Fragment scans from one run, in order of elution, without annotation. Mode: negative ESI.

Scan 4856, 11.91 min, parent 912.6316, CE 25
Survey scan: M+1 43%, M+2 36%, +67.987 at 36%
strong (>30%): 102.9555
medium (5-30%): 363.3264 281.2492 852.6423
weak (<5%): 866.5927

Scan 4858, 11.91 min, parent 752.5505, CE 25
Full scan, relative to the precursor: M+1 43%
strong (>30%): 115.9195 158.9746 100.9317
medium (5-30%): 695.9507

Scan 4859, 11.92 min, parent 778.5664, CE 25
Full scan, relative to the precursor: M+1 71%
strong (>30%): 115.9195 158.9749
medium (5-30%): 100.9320 255.2320 580.5524 580.6312 89.0876 172.0952 529.9817

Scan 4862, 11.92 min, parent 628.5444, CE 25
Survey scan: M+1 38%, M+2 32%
strong (>30%): 295.3598 341.3896 309.2586 99.0133

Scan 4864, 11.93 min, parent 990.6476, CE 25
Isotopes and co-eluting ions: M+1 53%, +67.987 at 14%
strong (>30%): 112.9844
medium (5-30%): 180.9720

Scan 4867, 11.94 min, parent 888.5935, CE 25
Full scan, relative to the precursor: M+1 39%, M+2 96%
strong (>30%): 78.9174
weak (<5%): 104.9521

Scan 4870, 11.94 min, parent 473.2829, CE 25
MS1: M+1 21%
strong (>30%): 473.2815
weak (<5%): 207.8975 83.0029 435.0599

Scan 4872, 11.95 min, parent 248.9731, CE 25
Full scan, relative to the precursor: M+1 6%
strong (>30%): 248.9731
weak (<5%): 112.9842

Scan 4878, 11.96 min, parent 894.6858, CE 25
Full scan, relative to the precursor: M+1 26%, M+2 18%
strong (>30%): 84.0070 647.6189 85.0025 809.6520 89.0228 101.0229 124.0338 214.9589 253.0400

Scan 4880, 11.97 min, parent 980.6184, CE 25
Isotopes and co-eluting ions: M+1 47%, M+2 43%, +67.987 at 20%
strong (>30%): 102.9555 112.9841
medium (5-30%): 866.5861 638.1558 289.1796

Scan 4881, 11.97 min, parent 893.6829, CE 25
strong (>30%): 83.0229 646.6099 84.0068 101.0226 808.6613 89.0224 80.9148
medium (5-30%): 474.1089 113.0229 365.3437 166.9463 145.8332 119.0328 252.2137 563.2583

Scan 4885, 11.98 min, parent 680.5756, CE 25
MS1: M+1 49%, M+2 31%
strong (>30%): 397.0790 183.1690 121.1343 201.2214 87.0067

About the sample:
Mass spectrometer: Thermo Q Exactive Orbitrap
Preparation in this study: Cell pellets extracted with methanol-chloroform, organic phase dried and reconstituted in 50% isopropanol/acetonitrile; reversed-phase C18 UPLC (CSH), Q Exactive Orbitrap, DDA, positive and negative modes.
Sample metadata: method: negative ion mode; run type: pooled QC; chromatography: Reversed phase; ACQUITY UPLC CSH C18 (150 x 2.1mm,1.7um); sample source: Renal cancer cells (RCC4) Factor Value[Ion
Data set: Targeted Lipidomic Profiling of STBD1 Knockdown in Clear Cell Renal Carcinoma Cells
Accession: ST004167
